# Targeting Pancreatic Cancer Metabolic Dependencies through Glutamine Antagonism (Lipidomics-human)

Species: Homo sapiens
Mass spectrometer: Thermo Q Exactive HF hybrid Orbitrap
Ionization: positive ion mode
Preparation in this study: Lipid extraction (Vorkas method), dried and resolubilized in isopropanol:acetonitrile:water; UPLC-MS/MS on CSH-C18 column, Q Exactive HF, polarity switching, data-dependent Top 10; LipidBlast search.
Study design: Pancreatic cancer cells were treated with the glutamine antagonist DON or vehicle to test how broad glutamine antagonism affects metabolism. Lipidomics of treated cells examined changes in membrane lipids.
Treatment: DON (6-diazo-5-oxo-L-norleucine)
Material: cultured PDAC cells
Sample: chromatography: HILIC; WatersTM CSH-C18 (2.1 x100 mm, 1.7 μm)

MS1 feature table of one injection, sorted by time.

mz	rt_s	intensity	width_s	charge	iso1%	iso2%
83.0611	482	7.7e4	74	-	-	-
77.7321	482	5.9e4	6	-	-	-
149.6230	482	3.2e4	17	-	-	-
89.0825	482	3.2e4	22	-	-	-
143.0398	482	2.5e4	58	-	-	-
303.1215	482	2.4e4	8	-	-	-
121.4930	483	8.3e4	7	-	-	-
77.7552	483	3.0e4	31	-	-	-
186.1489	483	2.5e4	19	-	-	-
77.7690	483	2.5e4	18	-	-	-
121.5093	483	2.3e4	17	-	-	-
156.0377	485	1.9e5	6	-	-	-
156.1083	485	1.4e5	15	-	-	-
105.0372	485	7.8e4	13	-	-	-
77.7779	485	7.3e4	11	-	-	-
138.0785	485	6.4e4	15	-	-	-
213.0540	485	5.3e4	18	-	-	-
337.0552	485	4.2e4	13	-	-	-
121.0399	485	3.1e4	13	-	-	-
252.0487	485	3.0e4	24	-	-	-
73.0768	485	2.9e4	37	-	-	-
269.0238	485	2.8e4	12	-	-	-
121.5162	486	1.3e5	6	-	-	-
77.7446	486	1.1e5	6	-	-	-
121.4943	486	8.6e4	4	-	-	-
154.0723	486	7.8e4	17	-	-	-
77.7788	486	6.8e4	6	-	-	-
229.0316	486	6.7e4	15	-	-	-
121.5382	486	6.4e4	13	-	-	-
111.0594	486	6.0e4	14	-	-	-
105.0009	486	5.3e4	15	-	-	-
85.0113	486	5.1e4	15	-	-	-
108.0603	486	4.8e4	14	-	-	-
178.0542	486	4.1e4	13	-	-	-
160.0970	486	3.9e4	11	-	-	-
150.4952	486	3.2e4	14	-	-	-
121.4752	486	3.1e4	26	-	-	-
98.0717	486	2.3e4	29	-	-	-
91.0403	487	1.8e5	15	-	-	-
194.0222	487	1.5e5	15	-	-	-
243.0527	487	1.4e5	15	1	13	-
121.4710	487	1.3e5	12	-	-	-
151.0555	487	1.2e5	12	-	-	-
212.1495	487	1.1e5	23	-	-	-
157.0714	487	1.0e5	14	-	-	-
172.0403	487	9.4e4	13	-	-	-
134.0313	487	8.7e4	12	-	-	-
121.4930	487	7.8e4	7	-	-	-
143.0729	487	7.6e4	16	-	-	-
121.5371	487	6.2e4	8	-	-	-
89.0425	487	6.1e4	14	-	-	-
392.0940	487	5.2e4	11	-	-	-
253.0060	487	4.8e4	19	-	-	-
119.0688	487	4.1e4	10	-	-	-
359.0372	487	3.6e4	13	-	-	-
207.1038	487	3.6e4	17	-	-	-
252.9979	487	3.6e4	17	-	-	-
115.0215	487	3.4e4	11	-	-	-
121.5038	487	3.1e4	23	-	-	-
77.7729	487	3.1e4	14	-	-	-
77.7560	487	3.0e4	40	-	-	-
100.0221	487	2.9e4	21	-	-	-
77.7471	487	2.8e4	41	-	-	-
228.0355	487	2.5e4	15	-	-	-
188.0238	489	1.9e5	9	-	-	-
170.0602	489	1.4e5	16	1	13	15
188.1162	489	1.3e5	10	-	-	-
212.0387	489	1.3e5	22	-	-	-
205.0439	489	1.1e5	11	-	-	-
77.7668	489	1.1e5	14	-	-	-
270.0577	489	6.6e4	16	-	-	-
206.0947	489	4.6e4	16	-	-	-
200.0359	489	3.9e4	15	-	-	-
115.0543	489	3.8e4	18	-	-	-
284.1336	489	3.4e4	20	-	-	-
149.6576	489	2.6e4	15	-	-	-
321.0781	489	2.6e4	11	-	-	-
261.1204	489	2.4e4	23	-	-	-
158.0823	489	2.4e4	15	-	-	-
235.0453	489	2.4e4	16	-	-	-
135.1016	489	2.4e4	22	-	-	-
171.1380	489	2.3e4	52	-	-	-
205.1493	490	1.1e5	10	-	-	-
129.1024	490	1.1e5	19	-	-	-
171.1492	490	6.5e4	68	-	-	-
142.0651	490	3.8e4	12	-	-	-
160.1081	490	3.4e4	14	-	-	-
295.1284	490	3.4e4	15	-	-	-
254.9949	490	2.6e4	12	-	-	-
261.1441	492	1.5e5	17	1	14	-
130.0653	492	1.2e5	19	-	-	-
199.1999	492	9.9e4	30	-	-	-
154.0566	492	9.8e4	11	-	-	-
157.0759	492	9.4e4	9	-	-	-
77.7442	492	7.9e4	5	-	-	-
166.0533	492	6.1e4	14	-	-	-
160.0757	492	4.9e4	16	-	-	-
104.0729	492	4.9e4	15	-	-	-
213.1233	492	4.8e4	30	-	-	-
219.0762	492	4.1e4	11	-	-	-
246.1299	492	4.0e4	16	-	-	-
121.4724	492	3.5e4	12	-	-	-
77.7790	492	3.4e4	14	-	-	-
88.0222	492	3.4e4	15	-	-	-
160.0605	492	3.1e4	10	-	-	-
175.0868	492	2.8e4	7	-	-	-
157.0968	492	2.7e4	26	-	-	-
221.0916	492	2.4e4	15	-	-	-
212.1517	493	1.3e5	7	-	-	-
249.0607	493	1.3e5	16	1	11	-
212.0401	493	1.2e5	4	-	-	-
82.0144	493	6.3e4	39	-	-	-
91.0548	493	5.5e4	25	-	-	-
421.1490	493	4.7e4	13	-	-	-
251.0540	493	3.0e4	19	-	-	-
283.0358	493	2.6e4	20	-	-	-
445.1642	493	2.5e4	18	-	-	-
105.0744	493	2.4e4	68	-	-	-
284.0704	494	6.0e4	17	-	-	-
117.0574	494	5.6e4	20	-	-	-
166.0977	494	4.9e4	57	-	-	-
182.0238	494	4.0e4	24	-	-	-
272.1254	494	2.5e4	9	-	-	-
150.0246	495	1.5e5	8	-	-	-
121.4913	495	6.5e4	12	-	-	-
158.0838	495	2.5e4	16	-	-	-
105.0452	495	2.5e4	19	-	-	-
178.0864	497	1.4e5	13	-	-	-
138.0549	497	6.5e4	15	-	-	-
204.0870	497	2.4e4	20	-	-	-
212.1501	499	1.0e5	10	-	-	-
177.1123	499	2.3e4	65	-	-	-
173.0422	501	7.9e4	16	-	-	-
112.0722	501	5.9e4	12	-	-	-
477.1615	501	4.6e4	15	-	-	-
487.1776	505	1.3e5	11	1	17	-
258.1194	505	9.6e4	14	-	-	-
164.0920	505	9.1e4	16	-	-	-
282.0482	505	7.9e4	16	-	-	-
150.0919	505	3.0e4	4	-	-	-
113.0479	505	2.9e4	16	-	-	-
144.9276	505	2.5e4	29	-	-	-
187.1080	506	1.5e5	18	-	-	-
124.0413	506	8.8e4	13	-	-	-
98.0779	506	7.1e4	6	-	-	-
226.1917	506	3.0e4	11	-	-	-
145.0473	506	2.6e4	13	-	-	-
147.9838	506	2.5e4	42	-	-	-
112.0294	508	5.6e4	8	-	-	-
146.0271	508	5.2e4	28	-	-	-
70.0659	509	1.6e5	16	-	-	-
120.1022	509	4.1e4	11	-	-	-
170.1177	509	2.7e4	26	-	-	-
77.7771	509	2.4e4	15	-	-	-
77.7427	510	3.4e4	5	-	-	-
126.0552	512	1.7e5	14	-	-	-
68.0503	512	2.8e4	12	-	-	-
74.0244	512	2.7e4	17	-	-	-
96.9579	513	6.8e4	29	-	-	-
137.9840	513	5.9e4	26	-	-	-
197.0084	513	3.9e4	31	-	-	-
121.4708	513	3.3e4	7	-	-	-
77.7442	513	3.1e4	11	-	-	-
121.5147	513	2.5e4	14	-	-	-
195.9745	513	2.4e4	26	-	-	-
98.0785	514	6.9e4	11	-	-	-
98.0436	514	5.6e4	8	-	-	-
145.9857	514	5.1e4	11	-	-	-
162.9292	514	4.7e4	25	-	-	-
202.9217	514	3.2e4	25	-	-	-
144.0339	516	8.7e4	15	-	-	-
217.0683	517	8.0e4	14	-	-	-
155.9819	517	3.4e4	30	-	-	-
122.0066	517	3.4e4	31	-	-	-
233.9146	517	3.0e4	12	-	-	-
77.7648	517	3.0e4	7	-	-	-
235.9128	517	2.4e4	23	-	-	-
124.0413	518	1.1e5	11	-	-	-
100.0398	518	3.6e4	27	-	-	-
172.1333	518	3.6e4	27	-	-	-
110.0604	518	2.8e4	62	-	-	-
141.0510	520	8.2e4	35	-	-	-
116.0022	520	2.5e4	39	-	-	-
100.0248	520	2.5e4	33	-	-	-
152.0568	521	9.5e4	16	-	-	-
229.1546	521	2.3e4	29	-	-	-
217.1181	524	9.5e4	19	1	11	-
129.1024	524	6.3e4	19	-	-	-
148.0968	524	5.7e4	16	-	-	-
180.0444	524	5.5e4	134	-	-	-
77.7644	524	4.0e4	7	-	-	-
214.0822	524	3.7e4	13	-	-	-
254.0751	524	2.9e4	13	-	-	-
215.0662	524	2.6e4	10	-	-	-
295.0208	524	2.3e4	13	-	-	-
189.0246	525	6.4e4	16	-	-	-
280.0652	525	6.2e4	9	-	-	-
121.5123	525	6.2e4	8	-	-	-
203.1702	525	3.0e4	31	-	-	-
366.1861	525	2.9e4	16	-	-	-
115.0392	525	2.6e4	9	-	-	-
265.0102	525	2.5e4	11	-	-	-
314.0653	527	1.1e5	13	-	-	-
103.0316	527	1.1e5	15	-	-	-
103.0700	527	7.1e4	8	-	-	-
298.0880	527	5.1e4	15	-	-	-
235.0266	527	4.1e4	16	-	-	-
84.0451	527	4.0e4	20	-	-	-
130.0500	527	3.9e4	19	-	-	-
356.0918	527	3.7e4	17	-	-	-
133.0497	527	3.3e4	13	-	-	-
313.0314	527	3.2e4	13	-	-	-
297.0541	527	2.4e4	11	-	-	-
84.0815	528	1.7e5	40	-	-	-
338.1548	528	1.6e5	16	1	15	-
127.0504	528	1.5e5	17	-	-	-
384.1229	528	1.3e5	15	1	10	-
279.0559	528	1.2e5	16	1	17	-
96.0449	528	6.5e4	19	-	-	-
507.1231	528	6.2e4	13	-	-	-
338.0688	528	5.3e4	12	-	-	-
174.0762	528	4.8e4	12	-	-	-
224.0341	528	4.8e4	16	-	-	-
145.0608	528	3.9e4	17	-	-	-
200.0554	528	3.8e4	12	-	-	-
97.0289	528	3.6e4	16	-	-	-
261.0886	528	3.6e4	13	-	-	-
383.1267	528	3.4e4	12	-	-	-
117.0661	528	3.3e4	12	-	-	-
199.1804	528	2.6e4	21	-	-	-
215.2229	529	1.9e5	116	-	-	-
339.0655	529	1.7e5	16	1	10	-
121.4656	529	8.9e4	7	-	-	-
77.7626	529	5.9e4	12	-	-	-
77.7301	529	5.3e4	7	-	-	-
104.0476	529	4.9e4	14	-	-	-
273.1286	529	4.7e4	10	-	-	-
284.1964	529	4.0e4	51	-	-	-
236.0892	529	3.3e4	10	-	-	-
363.1188	529	2.9e4	12	-	-	-
382.0924	529	2.6e4	12	-	-	-
121.5093	531	1.1e5	8	-	-	-
371.1074	531	1.0e5	8	-	-	-
114.0553	531	8.4e4	16	-	-	-
121.4878	531	7.4e4	7	-	-	-
77.7403	531	7.3e4	9	-	-	-
206.1023	531	7.2e4	14	-	-	-
99.0557	531	5.7e4	24	-	-	-
184.1808	531	3.9e4	34	-	-	-
203.2747	531	3.7e4	14	-	-	-
281.1466	531	3.2e4	16	-	-	-
209.2012	531	2.8e4	25	-	-	-
204.2202	531	2.7e4	50	-	-	-
329.0043	531	2.6e4	46	-	-	-
491.1586	532	1.6e5	14	1	23	-
212.1496	532	9.8e4	12	-	-	-
77.7749	532	7.5e4	13	-	-	-
121.4426	532	7.1e4	22	-	-	-
77.7288	532	6.3e4	5	-	-	-
374.1398	532	6.2e4	14	-	-	-
121.5314	532	5.8e4	12	-	-	-
485.9619	532	5.4e4	16	-	-	-
361.0471	532	5.0e4	20	-	-	-
218.0658	532	4.9e4	12	-	-	-
132.0656	532	4.6e4	15	-	-	-
156.0724	532	3.6e4	12	-	-	-
412.0993	532	3.6e4	13	-	-	-
288.2025	532	2.8e4	21	-	-	-
193.1337	532	2.7e4	37	-	-	-
281.1476	532	2.4e4	20	-	-	-
258.0717	533	1.7e5	18	-	-	-
121.4659	533	1.2e5	8	-	-	-
77.7409	533	8.2e4	5	-	-	-
168.0689	533	5.9e4	39	-	-	-
159.1129	533	3.9e4	9	-	-	-
246.0764	533	3.3e4	6	-	-	-
256.0979	533	3.1e4	18	-	-	-
121.5093	535	1.3e5	17	-	-	-
254.0657	535	1.2e5	12	2	22	-
390.1172	535	1.2e5	10	1	19	-
212.0386	535	1.1e5	18	-	-	-
77.7633	535	1.0e5	13	-	-	-
77.7637	535	8.2e4	12	-	-	-
124.1248	535	5.8e4	9	-	-	-
237.0964	535	3.8e4	16	-	-	-
77.7516	535	3.3e4	21	-	-	-
270.1444	535	3.1e4	12	-	-	-
166.0724	536	1.0e5	17	-	-	-
456.1439	536	6.7e4	12	-	-	-
256.1759	536	3.6e4	10	-	-	-
279.1124	536	3.0e4	22	-	-	-
331.5783	536	2.9e4	11	-	-	-
144.1019	536	2.6e4	14	-	-	-
228.1226	536	2.5e4	15	-	-	-
113.1157	536	2.4e4	23	-	-	-
121.5101	537	1.1e5	8	-	-	-
124.0757	537	8.4e4	20	-	-	-
469.1642	537	4.2e4	22	-	-	-
117.7835	537	3.5e4	6	-	-	-
547.1639	537	3.3e4	16	-	-	-
118.3907	537	3.1e4	10	-	-	-
215.0941	537	3.0e4	22	-	-	-
352.0537	537	2.8e4	12	-	-	-
320.1426	537	2.8e4	13	-	-	-
396.1343	537	2.6e4	14	-	-	-
235.0287	537	2.3e4	12	-	-	-
104.0373	537	2.3e4	9	-	-	-
123.0969	539	1.7e5	13	-	-	-
212.0400	539	9.8e4	17	-	-	-
390.1897	539	5.8e4	11	-	-	-
77.7709	539	4.9e4	38	-	-	-
262.0519	539	4.7e4	16	-	-	-
414.1567	539	4.0e4	8	-	-	-
273.1114	539	3.9e4	11	-	-	-
264.0491	539	3.7e4	17	-	-	-
356.2170	539	3.6e4	15	-	-	-
272.9676	539	3.5e4	17	-	-	-
118.3918	539	3.4e4	12	-	-	-
299.0749	539	3.2e4	12	-	-	-
273.1309	539	3.1e4	9	-	-	-
224.1059	539	3.0e4	11	-	-	-
276.0494	539	2.9e4	22	-	-	-
244.0996	539	2.8e4	12	-	-	-
380.2268	539	2.8e4	11	-	-	-
117.8067	539	2.8e4	12	-	-	-
263.1347	539	2.7e4	13	-	-	-
118.3673	539	2.7e4	13	-	-	-
439.0249	539	2.5e4	7	-	-	-
119.0835	540	1.6e5	13	-	-	-
121.4642	540	1.2e5	10	-	-	-
77.7406	540	1.0e5	8	-	-	-
121.4873	540	8.4e4	13	-	-	-
76.0886	540	7.9e4	12	-	-	-
96.0813	540	5.7e4	21	-	-	-
374.2125	540	5.0e4	12	-	-	-
209.1387	540	2.7e4	17	-	-	-
116.0481	541	1.7e5	7	-	-	-
314.1378	541	1.5e5	12	-	-	-
256.9982	541	1.3e5	11	-	-	-
80.0502	541	1.0e5	30	-	-	-
319.0600	541	3.7e4	9	-	-	-
310.1753	541	3.6e4	14	-	-	-
221.0744	541	3.2e4	17	-	-	-
320.1521	541	3.1e4	12	-	-	-
121.4992	541	2.6e4	18	-	-	-
196.0633	541	2.4e4	20	-	-	-
162.0501	542	1.2e5	12	-	-	-
77.7401	542	9.5e4	5	-	-	-
298.1603	542	7.1e4	17	-	-	-
336.1197	542	6.1e4	12	-	-	-
297.0783	542	4.6e4	12	-	-	-
237.0517	542	4.5e4	24	-	-	-
180.0445	542	4.4e4	16	-	-	-
140.0682	542	3.3e4	13	-	-	-
173.0557	542	2.6e4	13	-	-	-
222.1085	544	1.4e5	20	-	-	-
152.0567	544	1.0e5	16	-	-	-
284.0981	544	8.4e4	15	-	-	-
77.7630	544	7.8e4	8	-	-	-
77.7742	544	6.9e4	15	-	-	-
133.0609	544	5.3e4	13	-	-	-
213.0938	544	4.3e4	9	-	-	-
117.7825	544	3.7e4	16	-	-	-
83.0609	544	3.5e4	9	-	-	-
207.1241	544	2.8e4	53	-	-	-
350.1549	545	1.0e5	12	-	-	-
306.0803	545	1.0e5	13	-	-	-
121.4852	545	8.1e4	8	-	-	-
77.7164	545	3.1e4	11	-	-	-
120.1020	545	2.9e4	13	-	-	-
233.9145	545	2.9e4	11	-	-	-
90.0555	545	2.5e4	12	-	-	-
121.5067	547	1.5e5	7	-	-	-
77.7389	547	1.0e5	8	-	-	-
77.7726	547	8.7e4	7	-	-	-
77.7286	547	8.0e4	12	-	-	-
121.5286	547	7.3e4	10	-	-	-
115.0507	547	4.7e4	13	-	-	-
121.4608	547	3.1e4	20	-	-	-
77.7631	548	1.5e5	5	-	-	-
125.9537	548	7.7e4	69	-	-	-
312.1222	548	6.1e4	8	-	-	-
338.0740	548	5.2e4	14	-	-	-
151.0965	548	4.2e4	51	-	-	-
158.1540	548	4.0e4	45	-	-	-
130.1324	548	3.9e4	13	-	-	-
296.1448	548	3.7e4	10	-	-	-
202.1800	548	3.4e4	13	-	-	-
71.0725	548	3.0e4	13	-	-	-
77.7856	548	2.7e4	26	-	-	-
347.2422	548	2.4e4	28	-	-	-
121.4652	549	1.9e5	5	-	-	-
70.0763	549	1.7e5	9	-	-	-
77.7288	549	9.3e4	12	-	-	-
77.7293	549	6.3e4	13	-	-	-
121.4589	549	4.3e4	8	-	-	-
121.4973	549	4.2e4	9	-	-	-
121.5038	549	4.1e4	19	-	-	-
322.0540	549	3.8e4	13	-	-	-
121.5016	549	3.6e4	36	-	-	-
